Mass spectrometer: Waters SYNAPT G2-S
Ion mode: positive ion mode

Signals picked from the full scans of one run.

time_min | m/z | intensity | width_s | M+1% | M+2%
2.41 | 579.557 | 5.3e2 | 14 | - | -
2.41 | 260.185 | 4.9e2 | 11 | - | -
2.43 | 817.078 | 7.4e2 | 10 | - | -
2.43 | 710.066 | 6.4e2 | 18 | - | -
2.43 | 525.555 | 5.2e2 | 18 | - | -
2.43 | 759.221 | 4.7e2 | 18 | - | -
2.45 | 713.063 | 2.1e3 | 17 | - | -
2.45 | 104.107 | 1.3e3 | 8 | - | -
2.45 | 337.051 | 6.2e2 | 18 | - | -
2.45 | 341.044 | 4.9e2 | 17 | - | -
2.45 | 794.564 | 4.8e2 | 17 | - | -
2.45 | 469.558 | 4.6e2 | 18 | - | -
2.47 | 447.050 | 1.8e3 | 19 | - | -
2.47 | 715.060 | 1.6e3 | 17 | - | -
2.47 | 712.065 | 1.5e3 | 18 | - | -
2.47 | 311.547 | 9.4e2 | 16 | - | -
2.47 | 709.073 | 5.2e2 | 12 | - | -
2.47 | 820.396 | 5.2e2 | 15 | - | -
2.47 | 767.065 | 4.4e2 | 11 | - | -
2.47 | 310.549 | 4.3e2 | 17 | - | -
2.49 | 555.053 | 1.1e3 | 15 | - | -
2.49 | 609.055 | 1.1e3 | 13 | - | -
2.49 | 339.048 | 9.6e2 | 17 | - | -
2.49 | 420.548 | 6.6e2 | 17 | - | -
2.49 | 452.044 | 4.4e2 | 5 | - | -
2.49 | 731.396 | 4.3e2 | 13 | - | -
2.51 | 552.057 | 1.7e3 | 18 | - | -
2.51 | 711.066 | 1.3e3 | 19 | - | -
2.51 | 287.043 | 9.2e2 | 20 | - | -
2.51 | 186.112 | 9.0e2 | 7 | - | -
2.51 | 419.550 | 8.4e2 | 17 | - | -
2.51 | 449.046 | 7.7e2 | 17 | - | -
2.51 | 766.065 | 5.5e2 | 15 | - | -
2.51 | 397.044 | 4.9e2 | 18 | - | -
2.51 | 732.062 | 4.8e2 | 12 | - | -
2.51 | 819.735 | 4.1e2 | 16 | 101 | -
2.52 | 606.059 | 2.3e3 | 16 | - | -
2.52 | 714.061 | 1.8e3 | 18 | - | -
2.52 | 604.063 | 1.1e3 | 12 | - | -
2.52 | 418.552 | 9.2e2 | 18 | - | -
2.52 | 738.566 | 7.2e2 | 14 | - | -
2.52 | 475.548 | 6.0e2 | 16 | - | -
2.52 | 313.545 | 5.4e2 | 9 | - | -
2.52 | 737.567 | 5.1e2 | 13 | - | -
2.54 | 605.060 | 2.1e3 | 18 | - | -
2.54 | 179.040 | 1.8e3 | 21 | - | -
2.54 | 503.049 | 1.6e3 | 20 | - | -
2.54 | 819.069 | 1.3e3 | 15 | 32 | 102
2.54 | 604.061 | 1.1e3 | 16 | - | -
2.54 | 470.556 | 1.0e3 | 15 | - | -
2.54 | 140.106 | 8.1e2 | 7 | - | -
2.54 | 821.079 | 4.9e2 | 7 | - | -
2.54 | 791.568 | 4.6e2 | 11 | - | -
2.54 | 793.565 | 4.5e2 | 18 | - | -
2.54 | 768.062 | 4.4e2 | 15 | - | -
2.54 | 578.558 | 4.0e2 | 17 | - | -
2.56 | 393.049 | 2.2e3 | 18 | - | -
2.56 | 472.553 | 1.9e3 | 17 | - | -
2.56 | 442.058 | 1.8e3 | 19 | 39 | -
2.56 | 471.554 | 1.7e3 | 18 | - | -
2.56 | 554.054 | 1.6e3 | 19 | - | -
2.56 | 473.551 | 1.6e3 | 18 | - | -
2.56 | 285.046 | 1.4e3 | 20 | - | -
2.56 | 603.061 | 8.0e2 | 13 | - | -
2.56 | 417.553 | 7.9e2 | 14 | - | -
2.56 | 717.057 | 7.7e2 | 18 | 41 | -
2.56 | 556.051 | 6.8e2 | 14 | - | -
2.56 | 684.199 | 6.3e2 | 21 | 43 | -
2.56 | 526.554 | 5.8e2 | 17 | - | -
2.56 | 823.061 | 5.1e2 | 19 | - | -
2.56 | 344.041 | 4.4e2 | 15 | - | -
2.56 | 421.547 | 4.2e2 | 16 | - | -
2.57 | 342.043 | 1.8e3 | 16 | - | -
2.57 | 553.056 | 1.7e3 | 17 | - | -
2.57 | 474.550 | 1.5e3 | 14 | - | -
2.57 | 395.046 | 1.2e3 | 18 | - | -
2.57 | 551.059 | 1.1e3 | 17 | - | -
2.57 | 495.060 | 1.1e3 | 13 | 29 | -
2.57 | 389.055 | 1.1e3 | 17 | - | -
2.57 | 283.049 | 8.2e2 | 12 | - | -
2.57 | 741.561 | 7.4e2 | 13 | 43 | -
2.57 | 660.061 | 5.6e2 | 17 | - | -
2.57 | 817.071 | 5.1e2 | 8 | 55 | -
2.57 | 792.570 | 5.0e2 | 6 | - | -
2.59 | 177.043 | 1.8e3 | 20 | - | -
2.59 | 450.046 | 1.3e3 | 20 | - | -
2.59 | 716.056 | 7.4e2 | 12 | - | -
2.59 | 740.563 | 6.5e2 | 6 | - | -
2.59 | 312.546 | 6.1e2 | 19 | - | -
2.59 | 502.048 | 6.0e2 | 17 | - | -
2.59 | 610.052 | 5.3e2 | 9 | - | -
2.59 | 730.068 | 4.6e2 | 5 | - | -
2.59 | 658.067 | 4.1e2 | 17 | - | -
2.59 | 611.052 | 4.0e2 | 17 | - | -
2.61 | 550.060 | 8.6e2 | 18 | - | -
2.61 | 739.564 | 6.5e2 | 19 | - | -
2.61 | 181.037 | 5.9e2 | 20 | - | -
2.61 | 392.050 | 5.1e2 | 8 | - | -
2.61 | 517.562 | 4.8e2 | 5 | - | -
2.63 | 326.195 | 4.8e2 | 19 | - | -
2.64 | 114.055 | 7.8e2 | 5 | - | -
2.64 | 435.126 | 7.0e2 | 4 | - | -
2.64 | 190.107 | 6.2e2 | 13 | - | -
2.66 | 239.139 | 2.1e3 | 5 | - | -
2.66 | 179.070 | 1.9e3 | 5 | - | -
2.66 | 489.100 | 1.8e3 | 5 | - | -
2.66 | 187.122 | 1.7e3 | 7 | - | -
2.66 | 350.122 | 1.4e3 | 4 | - | -
2.66 | 182.047 | 1.3e3 | 5 | - | -
2.66 | 133.101 | 1.2e3 | 8 | - | -
2.66 | 164.037 | 1.2e3 | 4 | - | -
2.66 | 313.070 | 1.2e3 | 5 | - | -
2.66 | 226.144 | 9.3e2 | 9 | - | -
2.66 | 178.098 | 8.7e2 | 7 | - | -
2.66 | 145.028 | 8.7e2 | 7 | - | -
2.66 | 164.071 | 8.2e2 | 7 | - | -
2.66 | 235.107 | 8.0e2 | 11 | - | -
2.66 | 117.034 | 4.9e2 | 4 | - | -
2.66 | 188.126 | 4.5e2 | 7 | - | -
2.66 | 193.158 | 4.4e2 | 5 | - | -
2.66 | 232.096 | 4.2e2 | 7 | - | -
2.68 | 255.133 | 2.2e3 | 7 | - | -
2.68 | 175.148 | 2.0e3 | 7 | - | -
2.68 | 174.091 | 1.6e3 | 7 | - | -
2.68 | 269.094 | 1.6e3 | 7 | - | -
2.68 | 196.097 | 1.5e3 | 31 | - | -
2.68 | 191.081 | 1.4e3 | 6 | - | -
2.68 | 209.128 | 1.3e3 | 9 | - | -
2.68 | 205.097 | 1.3e3 | 7 | - | -
2.68 | 126.091 | 1.1e3 | 21 | - | -
2.68 | 130.050 | 9.2e2 | 19 | - | -
2.68 | 107.085 | 8.1e2 | 10 | - | -
2.68 | 149.096 | 8.0e2 | 15 | - | -
2.68 | 242.138 | 7.7e2 | 28 | - | -
2.68 | 194.117 | 7.6e2 | 8 | - | -
2.68 | 123.055 | 7.6e2 | 14 | - | -
2.68 | 253.118 | 7.5e2 | 9 | - | -
2.68 | 223.107 | 7.4e2 | 21 | - | -
2.68 | 125.071 | 7.4e2 | 11 | - | -
2.68 | 218.101 | 7.3e2 | 20 | - | -
2.68 | 259.074 | 7.1e2 | 21 | - | -
2.68 | 324.227 | 6.8e2 | 7 | - | -
2.68 | 189.125 | 6.4e2 | 17 | - | -
2.68 | 250.143 | 6.3e2 | 22 | - | -
2.68 | 240.086 | 6.2e2 | 7 | - | -
2.68 | 190.086 | 6.2e2 | 18 | - | -
2.68 | 121.101 | 5.8e2 | 24 | - | -
2.68 | 183.113 | 5.7e2 | 7 | - | -
2.68 | 105.070 | 5.7e2 | 23 | - | -
2.68 | 221.128 | 5.5e2 | 24 | - | -
2.68 | 169.061 | 5.1e2 | 10 | - | -
2.68 | 228.122 | 5.0e2 | 21 | - | -
2.68 | 294.180 | 4.9e2 | 20 | - | -
2.68 | 123.080 | 4.6e2 | 26 | - | -
2.68 | 203.117 | 4.2e2 | 14 | - | -
2.68 | 230.138 | 4.0e2 | 5 | - | -
2.69 | 146.096 | 2.2e3 | 7 | - | -
2.69 | 233.128 | 2.2e3 | 7 | - | -
2.69 | 107.049 | 2.0e3 | 12 | - | -
2.69 | 445.111 | 1.9e3 | 6 | 23 | -
2.69 | 122.060 | 1.6e3 | 7 | - | -
2.69 | 161.107 | 1.5e3 | 7 | - | -
2.69 | 172.097 | 1.5e3 | 8 | - | -
2.69 | 162.091 | 1.4e3 | 7 | - | -
2.69 | 163.123 | 1.2e3 | 7 | - | -
2.69 | 128.070 | 1.2e3 | 10 | - | -
2.69 | 220.061 | 1.2e3 | 10 | - | -
2.69 | 205.133 | 1.1e3 | 6 | - | -
2.69 | 176.107 | 1.1e3 | 9 | - | -
2.69 | 281.145 | 1.0e3 | 9 | - | -
2.69 | 184.043 | 9.2e2 | 8 | - | -
2.69 | 190.143 | 8.5e2 | 11 | - | -
2.69 | 193.133 | 8.4e2 | 8 | - | -
2.69 | 148.075 | 8.2e2 | 9 | - | -
2.69 | 514.532 | 7.9e2 | 11 | - | -
2.69 | 173.108 | 7.9e2 | 9 | - | -
2.69 | 164.107 | 7.6e2 | 18 | - | -
2.69 | 254.138 | 7.5e2 | 11 | - | -
2.69 | 220.096 | 7.4e2 | 7 | - | -
2.69 | 244.154 | 7.0e2 | 23 | - | -
2.69 | 197.092 | 6.9e2 | 18 | - | -
2.69 | 249.122 | 6.6e2 | 5 | - | -
2.69 | 151.075 | 6.4e2 | 16 | - | -
2.69 | 416.262 | 6.2e2 | 29 | - | -
2.69 | 112.075 | 5.6e2 | 36 | - | -
2.69 | 311.160 | 5.4e2 | 8 | - | -
2.69 | 246.132 | 5.2e2 | 28 | - | -
2.69 | 252.121 | 5.0e2 | 17 | - | -
2.69 | 144.138 | 4.7e2 | 9 | - | -
2.69 | 179.117 | 4.5e2 | 6 | - | -
2.69 | 248.127 | 4.3e2 | 8 | - | -
2.69 | 273.111 | 4.2e2 | 7 | - | -
2.69 | 265.119 | 4.1e2 | 5 | - | -
2.69 | 278.150 | 4.1e2 | 19 | - | -
2.72 | 261.123 | 2.0e3 | 7 | - | -
2.72 | 158.096 | 1.7e3 | 7 | - | -
2.72 | 368.169 | 1.5e3 | 7 | - | -
2.72 | 217.097 | 1.4e3 | 10 | - | -
2.72 | 269.080 | 1.4e3 | 6 | - | -
2.72 | 335.100 | 1.2e3 | 6 | - | -
2.72 | 194.081 | 7.7e2 | 22 | - | -
2.72 | 253.154 | 7.0e2 | 15 | - | -
2.72 | 165.090 | 6.1e2 | 12 | - | -
2.72 | 132.081 | 6.0e2 | 8 | - | -
2.72 | 135.030 | 6.0e2 | 18 | - | -
2.72 | 232.117 | 5.9e2 | 10 | - | -
2.72 | 116.107 | 5.7e2 | 12 | - | -
2.72 | 131.086 | 5.3e2 | 19 | - | -
2.72 | 304.166 | 5.2e2 | 28 | - | -
2.72 | 314.197 | 4.8e2 | 19 | - | -
2.72 | 165.102 | 4.6e2 | 20 | - | -
2.74 | 310.176 | 1.5e3 | 7 | - | -
2.74 | 324.155 | 1.5e3 | 7 | - | -
2.74 | 424.196 | 1.0e3 | 7 | - | -
2.74 | 177.164 | 8.5e2 | 14 | - | -
2.74 | 153.040 | 8.5e2 | 12 | - | -
2.74 | 329.101 | 8.2e2 | 5 | - | -
2.74 | 315.136 | 7.9e2 | 10 | - | -
2.74 | 128.049 | 7.9e2 | 11 | - | -
2.74 | 305.149 | 7.5e2 | 9 | - | -
2.74 | 188.103 | 7.4e2 | 10 | - | -
2.74 | 152.107 | 7.1e2 | 14 | - | -
2.74 | 166.072 | 6.8e2 | 18 | - | -
2.74 | 270.090 | 6.5e2 | 16 | - | -
2.74 | 292.128 | 6.4e2 | 8 | - | -
2.74 | 373.240 | 6.3e2 | 14 | - | -
2.74 | 231.112 | 6.2e2 | 10 | - | -
2.74 | 333.146 | 6.1e2 | 12 | - | -
2.74 | 267.145 | 5.9e2 | 16 | - | -
2.74 | 151.085 | 5.6e2 | 13 | - | -
2.74 | 236.129 | 5.5e2 | 15 | - | -
2.74 | 189.052 | 5.5e2 | 7 | - | -
2.74 | 328.173 | 5.2e2 | 10 | - | -
2.74 | 109.065 | 4.6e2 | 21 | - | -
2.74 | 153.091 | 4.3e2 | 10 | - | -
2.74 | 309.157 | 4.3e2 | 9 | - | -
2.74 | 283.162 | 4.2e2 | 8 | - | -
2.74 | 155.081 | 4.2e2 | 28 | - | -
2.74 | 272.113 | 4.1e2 | 12 | - | -
2.76 | 309.110 | 1.5e3 | 7 | - | -
2.76 | 236.055 | 1.4e3 | 8 | - | -
2.76 | 170.092 | 1.3e3 | 12 | - | -
2.76 | 198.113 | 1.0e3 | 31 | - | -
2.76 | 210.112 | 9.6e2 | 20 | - | -
2.76 | 365.101 | 9.5e2 | 6 | - | -
2.76 | 184.096 | 8.9e2 | 16 | - | -
2.76 | 191.143 | 8.0e2 | 19 | - | -
2.76 | 224.091 | 7.8e2 | 14 | - | -
2.76 | 261.093 | 7.0e2 | 12 | - | -
2.76 | 246.115 | 6.9e2 | 16 | - | -
2.76 | 197.128 | 6.6e2 | 35 | - | -
2.76 | 238.106 | 6.1e2 | 17 | - | -
2.76 | 503.116 | 6.1e2 | 24 | - | -
2.76 | 184.028 | 5.9e2 | 6 | - | -
2.76 | 275.105 | 5.0e2 | 11 | - | -
2.76 | 171.077 | 4.9e2 | 9 | - | -
2.76 | 223.169 | 4.5e2 | 13 | - | -
2.76 | 228.071 | 4.4e2 | 7 | - | -
2.76 | 486.502 | 4.4e2 | 17 | - | -
2.77 | 200.128 | 1.2e3 | 11 | - | -
2.77 | 457.088 | 1.0e3 | 7 | - | -
2.77 | 165.127 | 7.3e2 | 31 | - | -
2.77 | 271.128 | 7.3e2 | 10 | - | -
2.77 | 174.102 | 7.2e2 | 9 | - | -
2.77 | 339.122 | 6.9e2 | 10 | - | -
2.77 | 165.054 | 5.7e2 | 14 | - | -
2.77 | 235.133 | 5.1e2 | 34 | - | -
2.77 | 160.076 | 5.1e2 | 16 | - | -
2.77 | 203.141 | 5.0e2 | 10 | - | -
2.77 | 141.066 | 4.9e2 | 21 | - | -
2.79 | 419.132 | 2.3e3 | 7 | 25 | -
2.79 | 274.108 | 1.7e3 | 11 | - | -
2.79 | 133.064 | 1.6e3 | 9 | - | -
2.79 | 267.101 | 1.5e3 | 7 | - | -
2.79 | 441.115 | 1.5e3 | 8 | - | -
2.79 | 202.107 | 9.9e2 | 11 | - | -
2.79 | 255.102 | 9.3e2 | 5 | - | -
2.79 | 218.092 | 7.3e2 | 11 | - | -
2.79 | 199.108 | 6.7e2 | 18 | - | -
2.79 | 254.102 | 6.6e2 | 19 | - | -
2.79 | 275.089 | 6.2e2 | 11 | - | -
2.79 | 285.109 | 6.1e2 | 10 | - | -
2.79 | 189.053 | 5.5e2 | 7 | - | -
2.79 | 458.470 | 5.4e2 | 42 | - | -
2.81 | 449.106 | 1.8e3 | 9 | 28 | -
2.81 | 212.092 | 1.0e3 | 16 | - | -
2.81 | 463.254 | 8.4e2 | 8 | - | -
2.81 | 168.102 | 8.0e2 | 27 | - | -
2.81 | 223.144 | 6.3e2 | 34 | - | -
2.81 | 330.185 | 4.1e2 | 24 | - | -
2.83 | 519.111 | 1.2e3 | 8 | - | -
2.83 | 233.156 | 1.0e3 | 21 | - | -
2.83 | 182.048 | 9.9e2 | 8 | - | -
2.83 | 227.138 | 8.6e2 | 26 | - | -
2.83 | 303.137 | 8.4e2 | 7 | - | -
2.83 | 178.105 | 8.2e2 | 15 | - | -
2.83 | 163.111 | 4.7e2 | 34 | - | -
2.83 | 259.127 | 4.7e2 | 14 | - | -
2.83 | 136.041 | 4.1e2 | 17 | - | -
2.84 | 181.097 | 2.0e3 | 14 | - | -
2.84 | 258.115 | 1.5e3 | 7 | - | -
2.84 | 267.134 | 9.5e2 | 15 | - | -
2.84 | 283.165 | 9.2e2 | 16 | - | -
2.84 | 258.084 | 7.7e2 | 20 | - | -
2.84 | 211.107 | 7.6e2 | 28 | - | -
2.84 | 176.037 | 7.5e2 | 12 | - | -
2.84 | 311.168 | 7.5e2 | 14 | - | -
2.84 | 334.337 | 7.0e2 | 40 | - | -
2.84 | 145.101 | 5.9e2 | 24 | - | -
2.84 | 247.111 | 4.9e2 | 20 | - | -
2.84 | 760.221 | 4.7e2 | 25 | - | -
2.84 | 288.180 | 4.3e2 | 10 | - | -
2.84 | 287.196 | 4.1e2 | 18 | - | -
2.84 | 135.117 | 4.0e2 | 38 | - | -
2.86 | 147.044 | 2.2e3 | 18 | - | -
2.86 | 361.365 | 1.6e3 | 41 | - | -
2.86 | 208.098 | 1.1e3 | 18 | - | -
2.86 | 240.123 | 1.0e3 | 28 | - | -
2.86 | 178.086 | 9.4e2 | 26 | - | -
2.86 | 245.094 | 8.4e2 | 10 | - | -
2.86 | 238.070 | 7.1e2 | 17 | - | -
2.86 | 150.055 | 6.8e2 | 22 | - | -
2.86 | 328.211 | 6.5e2 | 24 | - | -
2.86 | 426.172 | 6.4e2 | 10 | - | -
2.86 | 168.065 | 5.9e2 | 22 | - | -
2.86 | 428.136 | 5.3e2 | 9 | - | -
2.86 | 205.080 | 4.9e2 | 11 | - | -
2.86 | 240.135 | 4.8e2 | 14 | - | -
2.86 | 264.086 | 4.4e2 | 9 | - | -
2.86 | 231.079 | 4.0e2 | 22 | - | -
2.88 | 310.164 | 1.9e3 | 23 | - | -
2.88 | 296.160 | 1.1e3 | 11 | - | -
2.88 | 121.065 | 8.6e2 | 12 | - | -
2.88 | 119.049 | 8.3e2 | 7 | - | -
2.88 | 310.214 | 7.9e2 | 11 | - | -
2.88 | 226.106 | 7.2e2 | 14 | - | -
2.88 | 330.226 | 6.7e2 | 14 | - | -
2.88 | 327.165 | 6.4e2 | 23 | - | -
2.88 | 319.175 | 6.0e2 | 8 | - | -
2.88 | 211.144 | 5.6e2 | 17 | - | -
2.88 | 261.090 | 5.5e2 | 12 | - | -
2.88 | 686.199 | 5.1e2 | 29 | - | -
2.88 | 832.239 | 5.0e2 | 20 | - | -
2.88 | 270.132 | 4.8e2 | 8 | - | -
2.88 | 209.130 | 4.7e2 | 9 | - | -
2.88 | 204.066 | 4.4e2 | 18 | - | -
2.88 | 178.123 | 4.2e2 | 27 | - | -
2.88 | 253.120 | 4.2e2 | 11 | - | -
2.88 | 204.102 | 4.1e2 | 15 | - | -
2.88 | 124.087 | 4.0e2 | 12 | - | -
2.88 | 176.164 | 4.0e2 | 16 | - | -
2.89 | 283.111 | 1.9e3 | 34 | - | -
2.89 | 193.098 | 1.4e3 | 19 | - | -
2.89 | 244.117 | 1.3e3 | 22 | - | -
2.89 | 246.170 | 1.2e3 | 21 | - | -
2.89 | 247.074 | 1.1e3 | 21 | - | -
2.89 | 210.102 | 9.0e2 | 9 | - | -
2.89 | 162.092 | 8.9e2 | 12 | - | -
2.89 | 182.081 | 8.4e2 | 24 | - | -
2.89 | 338.171 | 6.4e2 | 12 | - | -
2.89 | 282.180 | 5.8e2 | 9 | - | -
2.89 | 271.165 | 5.1e2 | 6 | - | -
2.89 | 254.149 | 4.9e2 | 7 | - | -
2.89 | 245.148 | 4.3e2 | 10 | - | -
2.91 | 259.165 | 1.1e3 | 11 | - | -
2.91 | 154.072 | 1.0e3 | 20 | - | -
2.91 | 305.303 | 8.9e2 | 44 | - | -
2.91 | 212.103 | 7.8e2 | 12 | - | -
2.91 | 313.117 | 7.7e2 | 6 | - | -
2.91 | 423.196 | 5.5e2 | 13 | - | -
2.91 | 179.081 | 4.7e2 | 16 | - | -
2.91 | 265.116 | 4.6e2 | 20 | - | -
2.91 | 209.092 | 4.5e2 | 12 | - | -
2.91 | 344.152 | 4.4e2 | 20 | - | -
2.91 | 287.159 | 4.3e2 | 17 | - | -
2.91 | 295.078 | 4.2e2 | 25 | - | -
2.93 | 154.122 | 1.7e3 | 20 | - | -
2.93 | 266.150 | 1.7e3 | 14 | - | -
2.93 | 284.330 | 1.3e3 | 38 | - | -
2.93 | 302.195 | 9.6e2 | 32 | - | -
2.93 | 281.148 | 8.1e2 | 19 | - | -
2.93 | 173.081 | 7.7e2 | 18 | - | -
2.93 | 226.108 | 6.8e2 | 17 | - | -
2.93 | 186.076 | 6.2e2 | 21 | - | -
2.93 | 143.030 | 6.0e2 | 18 | - | -
2.93 | 305.160 | 5.4e2 | 10 | - | -
2.93 | 226.180 | 5.1e2 | 17 | - | -
2.93 | 245.119 | 5.1e2 | 12 | - | -
2.93 | 154.051 | 4.8e2 | 8 | - | -
2.93 | 201.124 | 4.7e2 | 22 | - | -
2.95 | 225.124 | 1.4e3 | 22 | - | -
2.95 | 282.144 | 9.9e2 | 18 | - | -
2.95 | 187.109 | 8.4e2 | 12 | - | -
2.95 | 225.158 | 7.2e2 | 20 | - | -
2.95 | 283.127 | 7.2e2 | 14 | - | -
2.95 | 279.091 | 7.1e2 | 9 | - | -
2.95 | 269.097 | 5.5e2 | 16 | - | -
2.95 | 233.150 | 5.3e2 | 10 | - | -
2.95 | 328.168 | 5.1e2 | 8 | - | -
2.95 | 166.050 | 5.0e2 | 16 | - | -
